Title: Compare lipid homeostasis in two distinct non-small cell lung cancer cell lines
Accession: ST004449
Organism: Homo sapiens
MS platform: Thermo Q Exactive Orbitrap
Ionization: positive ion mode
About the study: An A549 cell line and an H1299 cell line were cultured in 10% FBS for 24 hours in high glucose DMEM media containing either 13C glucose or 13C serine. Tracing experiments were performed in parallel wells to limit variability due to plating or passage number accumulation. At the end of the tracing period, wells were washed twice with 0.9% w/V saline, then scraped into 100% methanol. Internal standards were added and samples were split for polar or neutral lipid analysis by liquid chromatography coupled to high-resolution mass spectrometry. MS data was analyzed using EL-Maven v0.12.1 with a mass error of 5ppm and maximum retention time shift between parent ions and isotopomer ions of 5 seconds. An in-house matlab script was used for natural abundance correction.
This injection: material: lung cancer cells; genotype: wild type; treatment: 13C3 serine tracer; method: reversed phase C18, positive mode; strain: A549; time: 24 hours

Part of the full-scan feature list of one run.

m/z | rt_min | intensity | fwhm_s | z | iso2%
366.1384 | 11.87 | 9.6e5 | 14 | - | -
533.4922 | 11.87 | 8.8e5 | 7 | - | -
355.2833 | 11.87 | 6.0e5 | 6 | - | -
511.3963 | 11.87 | 5.7e5 | 12 | - | -
533.8828 | 11.87 | 4.9e5 | 15 | - | -
756.9467 | 11.88 | 2.3e6 | 5 | 2 | -
1247.8332 | 11.88 | 2.1e6 | 7 | 1 | 76
794.6852 | 11.88 | 2.0e6 | 6 | 1 | 59
1159.8183 | 11.88 | 1.9e6 | 6 | 1 | 77
819.2875 | 11.88 | 1.6e6 | 7 | 1 | -
204.0863 | 11.88 | 1.1e6 | 6 | - | -
767.9387 | 11.88 | 7.4e5 | 4 | - | -
580.4119 | 11.88 | 7.3e5 | 4 | - | -
650.6426 | 11.88 | 6.4e5 | 7 | - | -
881.5852 | 11.88 | 6.2e5 | 6 | - | -
522.5966 | 11.88 | 5.7e5 | 12 | - | -
549.4113 | 11.88 | 5.4e5 | 4 | - | -
590.5606 | 11.88 | 3.3e5 | 11 | - | -
544.4565 | 11.90 | 2.4e6 | 5 | 1 | -
659.5958 | 11.90 | 1.8e6 | 7 | - | -
632.6331 | 11.90 | 1.8e6 | 7 | 1 | 77
814.7034 | 11.90 | 1.4e6 | 5 | 1 | -
958.7461 | 11.90 | 1.4e6 | 6 | 1 | -
635.4109 | 11.90 | 1.3e6 | 5 | 2 | -
864.5228 | 11.90 | 1.1e6 | 7 | - | -
956.7384 | 11.90 | 9.5e5 | 7 | - | -
907.8422 | 11.90 | 8.7e5 | 5 | - | -
758.9558 | 11.90 | 8.4e5 | 6 | - | -
1453.9234 | 11.90 | 7.6e5 | 4 | - | -
768.9403 | 11.90 | 7.3e5 | 4 | - | -
763.5291 | 11.90 | 6.8e5 | 7 | - | -
929.8260 | 11.90 | 6.7e5 | 3 | - | -
703.6265 | 11.90 | 6.0e5 | 21 | - | -
748.9749 | 11.90 | 5.7e5 | 5 | - | -
589.9186 | 11.90 | 5.3e5 | 4 | 2 | -
600.5198 | 11.90 | 3.3e5 | 5 | - | -
974.7481 | 11.91 | 2.5e6 | 6 | 1 | 99
780.5887 | 11.91 | 1.9e6 | 6 | 1 | -
843.6317 | 11.91 | 1.8e6 | 9 | 1 | -
1287.8276 | 11.91 | 1.6e6 | 5 | 1 | 95
